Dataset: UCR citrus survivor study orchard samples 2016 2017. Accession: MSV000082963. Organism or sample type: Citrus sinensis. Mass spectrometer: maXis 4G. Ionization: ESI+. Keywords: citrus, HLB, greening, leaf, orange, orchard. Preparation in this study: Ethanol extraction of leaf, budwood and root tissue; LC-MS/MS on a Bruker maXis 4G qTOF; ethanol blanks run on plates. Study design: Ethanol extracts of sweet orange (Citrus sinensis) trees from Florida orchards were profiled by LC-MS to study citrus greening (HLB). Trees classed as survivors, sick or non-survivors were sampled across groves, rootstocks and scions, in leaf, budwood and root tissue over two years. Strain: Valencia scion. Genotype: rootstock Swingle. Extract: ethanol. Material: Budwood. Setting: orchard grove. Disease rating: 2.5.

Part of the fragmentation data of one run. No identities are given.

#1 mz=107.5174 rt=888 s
78.9983 14
86.0075 96
87.0040 41
87.1181 5
95.0118 100
95.0312 14
96.0116 15
98.0122 31
104.0198 17
104.9936 16

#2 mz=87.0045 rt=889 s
77.0014 28
85.0027 23
87.0051 100

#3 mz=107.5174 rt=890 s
77.0020 26
79.0237 11
86.0068 100
87.0063 50
90.9466 7
95.0112 59
95.1021 6
96.0093 36
98.0144 9
104.0126 12

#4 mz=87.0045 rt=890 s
85.9144 7
86.0071 100
86.9865 17
87.0032 61

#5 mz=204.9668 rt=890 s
105.0331 13
114.9472 13
114.9697 22
126.0029 14
135.9711 12
153.0200 12
158.9916 15
160.0158 20
169.0199 16
170.0421 15
172.0321 15
185.0612 22
192.0377 100
204.9666 31

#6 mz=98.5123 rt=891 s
77.9993 7
86.0055 4
87.0043 100
90.9457 6
95.0114 4
96.0095 98
97.0085 5

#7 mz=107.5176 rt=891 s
85.8802 7
86.0036 100
87.0044 25
88.9543 10
95.0052 16
96.0094 63
96.9494 10
97.0059 26
97.9489 12
98.0166 45
104.0163 14

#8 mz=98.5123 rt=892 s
77.9996 7
86.0062 4
87.0044 100
90.9473 2
95.0117 4
96.0097 94
97.0108 2

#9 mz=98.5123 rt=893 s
77.9987 8
86.0076 7
87.0044 100
90.9481 6
96.0094 100
97.0092 3

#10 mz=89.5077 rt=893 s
77.9992 4
86.0068 4
87.0046 100

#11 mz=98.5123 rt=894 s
77.9991 8
82.9982 2
86.0063 8
87.0046 80
90.9478 4
95.0096 2
96.0098 100
97.0088 4

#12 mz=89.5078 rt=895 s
77.9993 6
86.0073 5
87.0046 100

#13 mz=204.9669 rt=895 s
128.9498 59
129.9932 16
143.9669 17
144.9954 15
146.9650 28
153.9543 17
160.0173 51
172.0256 100
179.0486 15
181.0362 26
185.0594 46
186.0668 15
192.0398 99
204.9663 28

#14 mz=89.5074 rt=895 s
78.0005 6
86.0066 5
87.0045 100

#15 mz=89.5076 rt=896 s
77.9996 5
86.0068 3
87.0046 100

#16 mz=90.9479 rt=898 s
76.9327 6
77.9993 8
81.9352 5
85.0120 11
87.0045 100
90.9475 21

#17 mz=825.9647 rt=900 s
175.9940 10
263.9075 23
302.7067 16
362.7068 12
467.9354 11
569.3050 14
581.9458 16
622.7892 10
690.0112 10
693.9252 14
711.9740 11
739.5700 15
822.0095 10
825.9683 100

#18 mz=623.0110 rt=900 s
289.9377 12
290.9268 13
311.9466 20
402.8270 16
419.7123 18
477.9931 35
487.2064 14
524.0988 15
528.2236 16
540.0106 100
558.0171 28
559.0172 20
566.7055 15
597.2062 16

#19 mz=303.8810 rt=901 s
179.8819 13
197.8923 14
203.8170 12
208.8864 16
235.8712 11
252.8832 11
253.0827 8
253.8815 100
256.8857 13
262.8542 9
276.9000 34
280.8900 15
281.8895 17
282.8939 16
